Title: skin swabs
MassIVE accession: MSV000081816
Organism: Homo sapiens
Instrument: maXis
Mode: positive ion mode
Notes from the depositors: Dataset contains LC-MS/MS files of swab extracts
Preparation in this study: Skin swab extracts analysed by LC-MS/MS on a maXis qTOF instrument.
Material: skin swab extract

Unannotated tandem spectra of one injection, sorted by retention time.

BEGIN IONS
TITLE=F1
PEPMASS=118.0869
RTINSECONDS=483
118.0879 999
END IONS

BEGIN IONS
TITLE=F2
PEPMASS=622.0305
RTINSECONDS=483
112.8945 67
167.0677 77
199.0968 59
221.1327 79
229.9184 57
233.1820 92
245.9338 98
271.2616 75
272.2703 82
280.0772 61
286.1960 113
291.2152 97
291.9332 86
329.9601 71
332.0230 74
383.3515 81
396.9532 88
413.9857 83
415.9780 83
423.2164 65
439.3383 68
452.7224 80
477.9878 111
487.2695 75
509.9428 81
513.4116 85
538.9648 58
539.9890 105
540.9136 72
541.0010 67
558.0164 95
589.9031 72
619.4193 366
619.9279 275
620.3942 64
622.0252 999
END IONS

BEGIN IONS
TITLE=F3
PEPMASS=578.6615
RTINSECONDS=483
85.1072 117
87.0876 87
127.1574 96
147.0990 104
174.1225 112
199.0954 100
224.9477 56
228.1233 55
237.0368 59
292.3142 95
298.3477 83
308.3318 30
313.1958 116
324.1081 86
324.3632 82
330.7246 47
351.2383 97
362.2189 64
373.4300 69
417.2324 36
447.3685 73
457.3152 31
508.4341 66
513.7666 48
519.3262 72
533.0607 48
544.3778 64
562.8240 68
575.0857 21
575.3917 141
575.8954 169
576.3905 289
576.4901 75
576.8996 149
577.0544 77
578.6622 999
END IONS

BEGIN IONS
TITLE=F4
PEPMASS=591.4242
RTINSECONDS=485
101.0580 44
198.1275 70
213.1401 31
227.1286 31
256.8259 47
259.2262 46
279.1698 22
284.8128 41
318.0015 39
337.1056 26
349.0610 39
351.2726 29
352.3628 33
371.2352 24
387.9921 22
447.3824 26
448.2604 27
501.8888 15
546.2353 31
566.3597 45
574.5254 26
575.5018 17
588.4490 73
588.9211 32
589.3572 24
589.4408 65
591.4204 999
END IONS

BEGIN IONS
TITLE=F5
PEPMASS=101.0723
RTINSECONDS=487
82.9388 308
101.0740 999
END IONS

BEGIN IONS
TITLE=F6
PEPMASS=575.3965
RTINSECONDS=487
117.0916 209
253.2026 187
326.3773 110
391.2699 135
404.9937 99
439.2893 110
447.9717 91
463.2944 155
493.4065 84
495.9924 40
502.3914 94
513.8213 39
517.8381 54
522.3057 29
532.2100 152
542.4139 104
560.4489 120
572.3348 74
573.3827 152
573.4167 77
575.3941 999
END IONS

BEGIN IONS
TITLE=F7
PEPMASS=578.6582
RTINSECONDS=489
103.0810 69
105.0956 76
185.8948 86
225.1537 57
229.1214 47
252.1875 57
315.2368 70
319.2045 29
329.2047 73
337.2182 44
337.7584 66
453.2155 41
468.9721 60
487.0449 44
495.6554 30
532.4617 47
536.0333 33
544.4495 37
547.3738 26
557.9049 82
561.4055 82
575.2453 19
575.4026 189
575.8851 133
576.4072 126
576.7131 9
576.8947 136
578.6628 999
END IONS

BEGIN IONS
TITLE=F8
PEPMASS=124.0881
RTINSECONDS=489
98.9671 32
124.0886 999
END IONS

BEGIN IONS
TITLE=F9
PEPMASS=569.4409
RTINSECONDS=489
115.9727 100
128.1447 57
133.0691 62
147.1206 63
163.1094 67
175.1330 65
185.0533 87
191.1134 98
191.1339 68
193.1191 57
207.1761 59
219.1751 96
228.0861 60
234.2281 65
235.1655 66
261.2198 999
262.2224 173
289.2354 62
301.2536 88
319.2586 459
320.2689 75
337.1202 68
406.3355 59
439.2821 68
455.2870 72
537.3668 77
552.3535 68
552.7861 65
557.8965 61
563.4547 62
566.6268 261
566.6831 89
567.3640 82
567.6245 90
567.8942 100
569.4359 338
END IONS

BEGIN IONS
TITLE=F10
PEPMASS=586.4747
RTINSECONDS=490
80.9463 226
99.0811 278
117.0947 107
127.1500 151
133.0892 252
177.1289 217
193.0439 220
200.8528 182
223.8429 119
233.1328 220
245.1160 171
251.1828 182
252.1765 249
261.2219 999
271.2709 101
287.1635 159
291.2208 151
293.1053 148
300.2294 237
304.8205 168
345.8883 330
402.3037 229
418.8743 81
431.9272 153
506.7241 139
511.7361 130
519.9448 278
569.4514 449
570.4507 249
571.4496 130
582.8378 200
586.4727 350
END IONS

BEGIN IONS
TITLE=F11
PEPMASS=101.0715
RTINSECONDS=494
100.0758 166
101.0732 999
END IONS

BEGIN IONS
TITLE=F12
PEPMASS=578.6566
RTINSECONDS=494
87.0490 55
89.0608 81
98.9833 41
177.0898 39
177.1119 61
189.1498 55
196.8631 30
219.1579 47
223.1393 61
228.1194 85
257.2460 34
281.0363 45
298.3475 97
309.1962 44
326.3852 51
353.8084 41
356.9779 44
363.1854 51
370.9291 56
373.1925 50
447.3930 16
575.4107 60
575.8896 67
576.2366 41
576.3990 58
576.6568 40
578.6611 999
END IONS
